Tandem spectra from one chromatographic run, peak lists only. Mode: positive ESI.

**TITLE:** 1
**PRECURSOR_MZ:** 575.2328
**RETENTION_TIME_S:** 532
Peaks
166.079 30, 218.922 53,
262.942 29, 333.168 44,
351.177 267, 352.185 68,
353.233 30, 370.884 34,
387.921 29, 463.301 999,
464.305 265, 465.305 102,
466.308 43, 471.439 30,
546.392 33, 555.980 32,
573.390 52, 573.441 74
//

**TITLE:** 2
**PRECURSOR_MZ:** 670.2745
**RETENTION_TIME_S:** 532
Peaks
173.071 234, 283.265 631,
311.129 437, 317.121 239,
334.114 313, 400.299 293,
446.250 616, 447.253 313,
448.240 263, 486.303 249,
553.992 234, 558.376 999,
559.373 368, 559.388 537,
560.374 462, 617.924 258,
666.805 263, 668.622 258
//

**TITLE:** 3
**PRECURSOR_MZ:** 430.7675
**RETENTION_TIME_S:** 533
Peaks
129.995 425, 134.093 485,
139.173 148, 158.965 900,
165.113 277, 201.122 218,
226.946 376, 305.120 445,
310.824 475, 311.289 999,
312.294 653, 363.219 514,
388.289 445, 389.392 99,
397.743 396, 415.180 366
//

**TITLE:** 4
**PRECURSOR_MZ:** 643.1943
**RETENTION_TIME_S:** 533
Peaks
121.008 122, 123.011 214,
155.017 148, 172.111 127,
243.960 138, 277.295 130,
324.007 133, 352.187 122,
371.175 155, 463.304 191,
474.200 122, 552.779 155,
575.426 999, 576.426 614,
623.711 140, 640.442 250,
640.605 122, 640.942 150
//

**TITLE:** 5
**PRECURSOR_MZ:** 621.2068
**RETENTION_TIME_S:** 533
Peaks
128.953 424, 233.076 454,
240.197 555, 283.266 444,
296.329 454, 309.277 434,
340.346 737, 491.293 444,
533.089 454, 551.358 474,
555.169 484, 562.905 414,
564.322 505, 599.671 474,
617.425 424, 618.461 444,
619.403 444, 619.430 999
//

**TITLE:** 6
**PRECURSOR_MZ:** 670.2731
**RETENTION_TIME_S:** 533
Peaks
158.964 386, 175.955 180,
226.904 203, 251.190 193,
283.259 274, 284.252 176,
311.294 447, 312.299 183,
316.109 254, 317.123 217,
334.125 339, 335.131 176,
413.746 190, 446.253 803,
447.261 532, 558.375 999,
559.385 329, 667.465 224
//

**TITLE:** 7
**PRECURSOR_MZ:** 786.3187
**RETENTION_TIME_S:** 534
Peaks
122.097 323, 187.076 184,
189.089 237, 207.101 455,
226.945 159, 233.080 301,
235.094 168, 261.074 304,
279.084 999, 505.274 323,
506.267 163, 565.296 182,
617.399 477, 674.457 150,
677.419 205, 729.520 419,
730.520 163, 784.547 211
//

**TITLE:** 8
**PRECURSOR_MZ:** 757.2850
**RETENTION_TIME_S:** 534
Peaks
158.961 749, 216.090 472,
228.140 796, 256.129 648,
274.158 527, 360.141 583,
379.872 583, 479.668 490,
532.311 573, 535.298 509,
584.390 602, 644.416 999,
645.425 518, 647.454 657,
652.406 518, 691.510 564,
697.515 555, 720.455 481
//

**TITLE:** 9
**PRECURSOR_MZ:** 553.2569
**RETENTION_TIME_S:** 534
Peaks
109.066 449, 145.962 229,
153.055 363, 181.054 837,
296.343 229, 298.334 229,
300.358 201, 302.196 186,
347.181 220, 385.228 215,
469.320 201, 485.229 191,
497.280 220, 545.280 182,
550.620 746, 550.764 191,
551.366 215, 551.629 999
//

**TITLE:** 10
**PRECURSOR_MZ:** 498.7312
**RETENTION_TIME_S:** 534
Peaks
107.076 615, 109.098 615,
116.051 487, 121.010 615,
154.121 474, 158.962 871,
162.046 577, 172.114 487,
184.891 640, 226.951 999,
249.100 679, 285.027 461,
290.805 474, 292.889 666,
321.154 487, 354.117 487,
435.148 512, 496.329 474
//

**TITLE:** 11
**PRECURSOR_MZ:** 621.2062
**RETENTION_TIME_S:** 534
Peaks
129.983 640, 158.960 640,
197.978 624, 216.928 656,
217.086 640, 243.950 609,
309.318 609, 312.281 624,
366.256 640, 452.329 624,
498.581 703, 569.810 671,
576.367 609, 617.454 671,
618.425 703, 618.931 640,
619.456 999, 619.617 656
//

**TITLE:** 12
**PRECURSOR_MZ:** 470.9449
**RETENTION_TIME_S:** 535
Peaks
107.970 108, 116.055 386,
117.057 131, 128.138 234,
135.005 111, 158.967 111,
172.115 999, 173.113 118,
174.054 147, 174.116 116,
195.981 142, 200.135 113,
226.961 113, 286.040 108,
334.134 116, 456.185 118,
469.335 173, 469.363 206
//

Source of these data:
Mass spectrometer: maXis
Preparation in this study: Compounds diluted from 10 mM DMSO stock into methanol to 10 µM; Kinetex C18 column, 7 min water-acetonitrile gradient with 0.1% formic acid, Bruker maXis qTOF, positive ESI, data-dependent MS/MS.
Extract: methanol
Method: Bruker maXis qTOF, C18, positive ESI, data-dependent MS/MS
Material: 3-Methoxy-dictamnine-4-(2,3,4-trimethoxy)-benzoic acid
Run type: standard
Dataset: Pretwick Phytochemical Library (NIH)
Repository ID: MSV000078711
